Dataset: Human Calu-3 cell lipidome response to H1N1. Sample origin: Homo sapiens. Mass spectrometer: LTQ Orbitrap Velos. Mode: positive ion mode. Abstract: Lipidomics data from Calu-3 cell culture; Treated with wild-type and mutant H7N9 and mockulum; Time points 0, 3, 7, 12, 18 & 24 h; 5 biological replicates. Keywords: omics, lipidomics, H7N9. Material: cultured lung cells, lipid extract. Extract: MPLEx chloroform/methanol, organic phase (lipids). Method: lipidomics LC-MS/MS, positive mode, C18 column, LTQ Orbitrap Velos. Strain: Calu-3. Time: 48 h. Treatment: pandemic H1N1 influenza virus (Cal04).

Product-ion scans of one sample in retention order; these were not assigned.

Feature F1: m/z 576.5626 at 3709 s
```
> '264.264': 100
> '282.275': 19
> '252.265': 12
```

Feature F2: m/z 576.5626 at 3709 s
```
> '558.596': 100
> '264.221': 95
> '546.668': 21
> '312.345': 8
> '557.911': 8
> '265.229': 7
> '559.766': 4
```

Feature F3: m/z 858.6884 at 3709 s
```
> '184.018': 100
> '800.841': 83
> '840.790': 49
> '799.589': 44
> '492.414': 26
> '828.805': 24
> '532.284': 18
> '771.638': 16
> '467.383': 15
> '815.773': 14
```

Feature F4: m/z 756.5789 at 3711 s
```
> '393.331': 100
> '365.300': 67
> '337.269': 40
> '367.315': 34
> '364.256': 18
> '95.084': 16
> '339.284': 15
> '392.287': 12
> '109.100': 11
> '266.280': 10
```

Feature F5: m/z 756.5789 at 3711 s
```
> '364.334': 100
> '392.322': 93
> '393.387': 52
> '420.367': 46
> '390.301': 36
> '738.675': 25
> '418.272': 21
> '739.736': 18
> '365.223': 16
> '337.340': 14
```

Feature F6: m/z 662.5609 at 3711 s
```
> '341.300': 100
> '203.176': 16
> '269.221': 15
> '361.267': 13
> '287.232': 12
> '95.084': 10
> '133.099': 9
> '119.084': 7
> '105.068': 7
> '91.053': 6
```

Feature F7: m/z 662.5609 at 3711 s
```
> '645.565': 100
> '341.290': 88
> '627.581': 19
> '361.251': 14
> '287.203': 12
> '269.263': 3
```

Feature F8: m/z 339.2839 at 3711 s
```
> '339.284': 100
> '95.084': 14
> '135.115': 12
> '97.100': 12
> '121.099': 11
> '109.100': 10
> '265.248': 7
> '149.130': 6
> '247.238': 5
> '111.115': 5
```

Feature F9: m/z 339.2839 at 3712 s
```
> '265.199': 100
> '247.237': 47
> '149.197': 16
> '109.113': 15
> '135.072': 13
> '121.149': 13
> '83.107': 7
> '151.178': 6
> '137.083': 4
```

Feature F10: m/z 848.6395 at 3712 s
```
> '183.982': 100
> '789.759': 21
> '512.304': 10
> '552.488': 10
> '830.806': 8
> '749.630': 8
> '492.341': 7
> '663.943': 6
> '491.592': 5
> '264.003': 5
```

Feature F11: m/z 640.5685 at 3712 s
```
> '283.259': 100
> '284.261': 48
> '311.289': 42
> '312.293': 39
> '313.295': 22
> '622.603': 20
> '285.266': 19
> '264.264': 13
> '255.231': 12
> '637.007': 9
```

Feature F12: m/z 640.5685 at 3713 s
```
> '622.660': 100
> '283.184': 96
> '311.275': 55
> '284.239': 42
> '285.248': 30
> '313.305': 25
> '312.254': 24
> '566.511': 18
> '624.255': 14
> '623.499': 14
```
